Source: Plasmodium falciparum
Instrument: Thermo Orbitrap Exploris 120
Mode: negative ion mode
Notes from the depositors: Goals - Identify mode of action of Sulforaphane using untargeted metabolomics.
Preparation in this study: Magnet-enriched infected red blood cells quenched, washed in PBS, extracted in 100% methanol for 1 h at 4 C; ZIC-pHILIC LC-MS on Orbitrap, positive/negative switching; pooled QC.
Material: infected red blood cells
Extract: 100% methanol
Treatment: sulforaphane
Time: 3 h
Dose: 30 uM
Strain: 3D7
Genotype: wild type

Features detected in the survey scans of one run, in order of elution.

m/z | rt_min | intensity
201.113 | 11.46 | 1.1e5
713.433 | 11.46 | 1.1e5
149.045 | 11.46 | 1.1e5
277.217 | 11.46 | 1.0e5
389.270 | 11.46 | 9.9e4
286.912 | 11.46 | 9.6e4
506.095 | 11.46 | 9.5e4
940.646 | 11.46 | 9.2e4
183.036 | 11.46 | 9.0e4
339.057 | 11.46 | 8.9e4
302.533 | 11.46 | 7.3e4
182.989 | 11.46 | 6.5e4
291.083 | 11.48 | 4.8e5
325.125 | 11.48 | 3.0e5
203.020 | 11.48 | 2.6e5
401.006 | 11.48 | 2.4e5
377.086 | 11.48 | 2.1e5
647.380 | 11.48 | 2.1e5
219.034 | 11.48 | 1.7e5
164.035 | 11.48 | 1.7e5
303.049 | 11.48 | 1.5e5
162.982 | 11.48 | 1.2e5
649.376 | 11.48 | 1.0e5
278.054 | 11.48 | 9.5e4
320.052 | 11.48 | 9.3e4
135.030 | 11.48 | 7.2e4
212.093 | 11.48 | 7.0e4
143.035 | 11.49 | 3.6e5
208.935 | 11.49 | 3.1e5
105.019 | 11.49 | 2.5e5
116.035 | 11.49 | 2.5e5
433.052 | 11.49 | 2.3e5
372.115 | 11.49 | 2.2e5
326.026 | 11.49 | 2.0e5
456.066 | 11.49 | 1.9e5
159.030 | 11.49 | 1.5e5
647.065 | 11.49 | 1.2e5
93.021 | 11.49 | 8.8e4
382.984 | 11.49 | 7.7e4
86.025 | 11.49 | 7.6e4
172.830 | 11.51 | 8.0e5
236.105 | 11.51 | 3.4e5
132.033 | 11.51 | 3.1e5
145.051 | 11.51 | 3.0e5
487.328 | 11.51 | 2.8e5
73.029 | 11.51 | 2.6e5
274.105 | 11.51 | 2.2e5
239.140 | 11.51 | 2.1e5
157.051 | 11.51 | 2.1e5
380.987 | 11.51 | 1.7e5
118.023 | 11.51 | 1.4e5
217.083 | 11.51 | 1.3e5
272.063 | 11.51 | 1.1e5
718.481 | 11.51 | 1.1e5
307.166 | 11.51 | 1.1e5
517.024 | 11.51 | 9.6e4
293.010 | 11.51 | 9.6e4
178.051 | 11.52 | 5.4e5
187.098 | 11.52 | 5.3e5
179.056 | 11.52 | 4.4e5
304.061 | 11.52 | 3.7e5
185.082 | 11.52 | 2.0e5
312.094 | 11.52 | 1.9e5
115.040 | 11.52 | 1.7e5
176.826 | 11.52 | 1.6e5
370.235 | 11.52 | 1.4e5
610.115 | 11.52 | 1.2e5
198.077 | 11.52 | 1.2e5
300.081 | 11.52 | 9.9e4
203.093 | 11.52 | 9.9e4
518.272 | 11.52 | 9.1e4
261.027 | 11.52 | 8.1e4
217.072 | 11.52 | 8.0e4
229.072 | 11.52 | 7.7e4
223.109 | 11.52 | 7.4e4
474.147 | 11.52 | 7.2e4
138.860 | 11.52 | 6.9e4
115.004 | 11.54 | 4.7e5
215.026 | 11.54 | 2.9e5
197.093 | 11.54 | 2.1e5
159.066 | 11.54 | 2.0e5
628.056 | 11.54 | 1.9e5
457.248 | 11.54 | 1.9e5
122.025 | 11.54 | 1.4e5
98.974 | 11.54 | 1.3e5
84.009 | 11.54 | 1.2e5
133.027 | 11.54 | 1.2e5
201.077 | 11.54 | 1.2e5
431.036 | 11.54 | 1.1e5
110.025 | 11.54 | 1.1e5
651.143 | 11.54 | 9.1e4
416.190 | 11.54 | 6.9e4
137.036 | 11.54 | 6.8e4
119.035 | 11.56 | 4.7e5
238.108 | 11.56 | 3.3e5
585.074 | 11.56 | 2.3e5
114.020 | 11.56 | 1.9e5
172.832 | 11.56 | 1.8e5
478.048 | 11.56 | 1.7e5
99.009 | 11.56 | 1.5e5
143.071 | 11.56 | 1.4e5
227.093 | 11.56 | 1.2e5
283.256 | 11.56 | 9.0e4
158.082 | 11.56 | 8.2e4
213.113 | 11.56 | 6.7e4
287.050 | 11.57 | 7.0e5
810.535 | 11.57 | 4.9e5
131.035 | 11.57 | 3.3e5
187.061 | 11.57 | 2.1e5
380.014 | 11.57 | 1.5e5
265.148 | 11.57 | 1.2e5
325.056 | 11.57 | 7.6e4
169.098 | 11.57 | 6.9e4
174.829 | 11.59 | 3.2e5
173.082 | 11.59 | 2.9e5
598.391 | 11.59 | 2.2e5
113.024 | 11.59 | 2.1e5
523.084 | 11.59 | 1.3e5
315.096 | 11.59 | 8.3e4
309.032 | 11.59 | 7.8e4
300.069 | 11.59 | 7.7e4
320.994 | 11.59 | 6.8e4
124.040 | 11.59 | 6.5e4
87.009 | 11.60 | 7.2e5
339.015 | 11.60 | 6.8e5
161.045 | 11.60 | 4.7e5
191.020 | 11.60 | 4.4e5
189.989 | 11.60 | 3.6e5
247.039 | 11.60 | 2.8e5
416.058 | 11.60 | 2.8e5
136.863 | 11.60 | 2.8e5
71.014 | 11.60 | 2.7e5
419.116 | 11.60 | 2.5e5
132.034 | 11.60 | 2.3e5
94.925 | 11.60 | 1.9e5
173.829 | 11.60 | 1.8e5
82.954 | 11.60 | 1.6e5
471.263 | 11.60 | 1.4e5
414.042 | 11.60 | 1.4e5
348.043 | 11.60 | 1.4e5
489.280 | 11.60 | 1.1e5
477.075 | 11.60 | 1.1e5
215.092 | 11.60 | 1.0e5
583.058 | 11.60 | 1.0e5
72.993 | 11.60 | 8.6e4
243.088 | 11.60 | 8.4e4
362.970 | 11.60 | 8.4e4
189.976 | 11.60 | 8.1e4
287.037 | 11.60 | 7.4e4
483.185 | 11.62 | 6.8e5
584.367 | 11.62 | 5.7e5
189.040 | 11.62 | 3.1e5
487.282 | 11.62 | 3.1e5
337.000 | 11.62 | 3.0e5
177.040 | 11.62 | 2.9e5
92.928 | 11.62 | 2.5e5
170.997 | 11.62 | 2.5e5
318.997 | 11.62 | 2.1e5
521.068 | 11.62 | 1.7e5
174.827 | 11.62 | 1.6e5
234.062 | 11.62 | 1.6e5
191.986 | 11.62 | 1.5e5
548.124 | 11.62 | 1.5e5
487.337 | 11.62 | 1.4e5
450.119 | 11.62 | 1.0e5
149.009 | 11.62 | 9.7e4
357.104 | 11.62 | 8.9e4
112.999 | 11.62 | 8.8e4
311.223 | 11.62 | 8.5e4
194.039 | 11.62 | 7.8e4
91.030 | 11.62 | 7.7e4
209.013 | 11.62 | 7.6e4
546.109 | 11.62 | 7.1e4
156.067 | 11.62 | 7.1e4
332.153 | 11.62 | 6.9e4
214.036 | 11.63 | 6.1e5
295.228 | 11.63 | 2.8e5
186.041 | 11.63 | 1.4e5
329.249 | 11.63 | 1.3e5
382.011 | 11.63 | 1.3e5
316.981 | 11.63 | 1.2e5
955.689 | 11.63 | 1.1e5
299.202 | 11.63 | 1.1e5
311.296 | 11.63 | 8.8e4
188.072 | 11.63 | 7.9e4
183.103 | 11.63 | 7.7e4
233.067 | 11.63 | 7.2e4
219.051 | 11.63 | 6.8e4
75.009 | 11.65 | 4.7e5
255.072 | 11.65 | 2.0e5
184.061 | 11.65 | 1.7e5
90.028 | 11.65 | 1.5e5
321.130 | 11.65 | 1.1e5
85.029 | 11.65 | 9.9e4
211.971 | 11.65 | 9.3e4
194.906 | 11.66 | 7.5e5
196.811 | 11.66 | 7.2e5
255.822 | 11.66 | 6.2e5
257.819 | 11.66 | 5.8e5
179.842 | 11.66 | 5.8e5
177.845 | 11.66 | 5.4e5
587.231 | 11.66 | 4.5e5
203.799 | 11.66 | 4.1e5
258.038 | 11.66 | 4.1e5
171.832 | 11.66 | 3.4e5
181.839 | 11.66 | 2.2e5
259.816 | 11.66 | 1.8e5
171.066 | 11.66 | 1.8e5
241.181 | 11.66 | 9.4e4
199.145 | 11.66 | 7.5e4
174.839 | 11.66 | 6.5e4
91.030 | 11.66 | 6.5e4
297.244 | 11.68 | 6.2e5
202.036 | 11.68 | 3.8e5
168.991 | 11.68 | 2.7e5
535.290 | 11.68 | 1.8e5
144.067 | 11.68 | 1.7e5
129.056 | 11.68 | 1.7e5
299.259 | 11.68 | 1.0e5
153.868 | 11.68 | 7.0e4
487.329 | 11.69 | 2.2e5
301.217 | 11.69 | 1.6e5
384.102 | 11.69 | 8.6e4
286.066 | 11.69 | 8.1e4
93.001 | 11.69 | 6.8e4
213.186 | 11.69 | 6.6e4
214.049 | 11.71 | 6.6e5
285.271 | 11.71 | 1.2e5
93.034 | 11.71 | 9.8e4
191.002 | 11.71 | 8.4e4
112.052 | 11.71 | 8.1e4
716.524 | 11.71 | 7.9e4
344.037 | 11.71 | 7.3e4
111.009 | 11.71 | 6.6e4
189.005 | 11.72 | 2.1e5
185.093 | 11.72 | 1.8e5
311.110 | 11.72 | 1.4e5
307.115 | 11.74 | 3.9e5
487.287 | 11.74 | 1.8e5
98.025 | 11.74 | 1.4e5
304.236 | 11.74 | 9.7e4
328.059 | 11.74 | 7.4e4
113.036 | 11.75 | 2.7e5
334.126 | 11.75 | 2.2e5
285.082 | 11.75 | 1.9e5
96.009 | 11.75 | 1.2e5
418.132 | 11.75 | 1.1e5
516.169 | 11.75 | 1.0e5
288.075 | 11.75 | 8.6e4
267.233 | 11.75 | 7.9e4
383.119 | 11.75 | 6.8e4
166.054 | 11.77 | 6.1e5
189.052 | 11.77 | 2.8e5
153.028 | 11.77 | 1.3e5
114.056 | 11.77 | 9.2e4
129.092 | 11.77 | 7.0e4
101.061 | 11.78 | 8.9e4
193.021 | 11.78 | 7.5e4
820.571 | 11.78 | 7.1e4
171.041 | 11.80 | 5.4e5
76.970 | 11.80 | 2.6e5
294.047 | 11.80 | 2.2e5
583.383 | 11.80 | 1.6e5
124.007 | 11.80 | 1.5e5
211.034 | 11.80 | 1.5e5
290.099 | 11.80 | 1.4e5
641.091 | 11.80 | 1.1e5
907.588 | 11.80 | 1.0e5
229.090 | 11.80 | 8.9e4
270.216 | 11.80 | 7.8e4
255.242 | 11.80 | 7.0e4
681.420 | 11.81 | 2.5e5
251.065 | 11.81 | 1.7e5
230.080 | 11.81 | 8.2e4
569.265 | 11.83 | 7.4e5
194.906 | 11.83 | 7.2e5
203.067 | 11.83 | 4.0e5
409.087 | 11.83 | 2.2e5
392.084 | 11.83 | 1.3e5
316.029 | 11.83 | 6.9e4
233.078 | 11.84 | 6.9e5
548.312 | 11.84 | 1.4e5
330.071 | 11.84 | 1.3e5
103.040 | 11.84 | 9.6e4
617.356 | 11.84 | 9.2e4
547.317 | 11.84 | 9.1e4
225.124 | 11.84 | 8.3e4
576.344 | 11.86 | 5.9e5
599.366 | 11.86 | 4.0e5
743.537 | 11.86 | 3.7e5
802.512 | 11.86 | 1.8e5
352.053 | 11.86 | 1.2e5
176.817 | 11.86 | 1.1e5
449.080 | 11.86 | 6.7e4
303.013 | 11.87 | 4.8e5
255.224 | 11.87 | 6.6e4
281.031 | 11.89 | 3.6e5
195.906 | 11.89 | 2.6e5
161.994 | 11.89 | 1.9e5
444.032 | 11.89 | 1.5e5
272.883 | 11.89 | 1.1e5
229.952 | 11.89 | 8.9e4
282.157 | 11.89 | 8.2e4
592.348 | 11.90 | 2.2e5
463.064 | 11.90 | 1.2e5
351.099 | 11.90 | 9.7e4
229.012 | 11.92 | 5.6e5
260.089 | 11.92 | 1.7e5
818.517 | 11.92 | 1.4e5
466.014 | 11.92 | 1.2e5
217.989 | 11.92 | 1.0e5
471.062 | 11.92 | 6.8e4
485.046 | 11.92 | 6.6e4
166.984 | 11.93 | 1.9e5
757.552 | 11.93 | 1.8e5
95.980 | 11.93 | 1.2e5
324.995 | 11.93 | 1.0e5
317.147 | 11.93 | 9.0e4
281.953 | 11.93 | 7.4e4
729.521 | 11.95 | 5.8e5
178.815 | 11.95 | 1.6e5
344.026 | 11.95 | 1.3e5
237.091 | 11.95 | 1.3e5
346.977 | 11.95 | 1.3e5
169.098 | 11.95 | 9.0e4
283.256 | 11.95 | 7.8e4
201.986 | 11.96 | 2.6e5
267.958 | 11.96 | 2.5e5
502.040 | 11.96 | 8.1e4
180.004 | 11.96 | 7.0e4
226.164 | 11.98 | 2.9e5
339.039 | 11.98 | 2.7e5
307.951 | 11.98 | 1.7e5
172.958 | 11.98 | 1.5e5
361.021 | 11.98 | 1.1e5
592.321 | 11.98 | 1.1e5
399.250 | 11.98 | 8.2e4
162.960 | 11.98 | 8.0e4
370.061 | 11.98 | 6.8e4
391.285 | 11.98 | 6.8e4
740.493 | 11.99 | 6.5e5
174.088 | 11.99 | 2.5e5
308.061 | 11.99 | 1.8e5
140.978 | 11.99 | 9.6e4
409.099 | 11.99 | 9.3e4
93.020 | 11.99 | 8.2e4
745.513 | 11.99 | 8.0e4
401.014 | 11.99 | 7.7e4
139.984 | 11.99 | 6.8e4
731.528 | 11.99 | 6.7e4
74.025 | 12.01 | 6.3e5
556.372 | 12.01 | 4.1e5
228.932 | 12.01 | 2.2e5
134.047 | 12.01 | 1.7e5
782.540 | 12.01 | 1.3e5
122.967 | 12.01 | 1.3e5
188.939 | 12.01 | 1.1e5
392.043 | 12.01 | 8.1e4
103.004 | 12.03 | 2.9e5
500.236 | 12.03 | 2.7e5
305.087 | 12.03 | 1.6e5
307.085 | 12.03 | 1.5e5
231.060 | 12.03 | 1.5e5
158.025 | 12.03 | 1.3e5
303.934 | 12.03 | 1.1e5
91.030 | 12.03 | 9.0e4
278.000 | 12.03 | 7.7e4
131.082 | 12.03 | 7.1e4
387.117 | 12.04 | 5.8e5
219.062 | 12.04 | 5.5e5
246.073 | 12.04 | 3.3e5
142.917 | 12.04 | 2.9e5
140.919 | 12.04 | 2.4e5
224.916 | 12.04 | 2.2e5
259.971 | 12.04 | 1.7e5
388.027 | 12.04 | 8.0e4
264.908 | 12.04 | 7.4e4
223.994 | 12.04 | 6.9e4
549.306 | 12.06 | 3.8e5
191.020 | 12.06 | 3.3e5
272.883 | 12.06 | 2.5e5
112.040 | 12.06 | 1.5e5
228.063 | 12.06 | 1.2e5
408.108 | 12.06 | 1.2e5
237.989 | 12.06 | 1.0e5
379.929 | 12.06 | 9.8e4
300.885 | 12.06 | 8.9e4
232.046 | 12.06 | 8.7e4
272.065 | 12.06 | 7.8e4
378.981 | 12.06 | 7.5e4
378.098 | 12.06 | 7.3e4
357.947 | 12.06 | 7.3e4
175.025 | 12.06 | 6.9e4
190.018 | 12.06 | 6.5e4
326.989 | 12.07 | 2.1e5
469.196 | 12.07 | 1.3e5
483.211 | 12.07 | 1.1e5
344.050 | 12.07 | 8.4e4
415.035 | 12.07 | 8.1e4
178.894 | 12.07 | 8.0e4
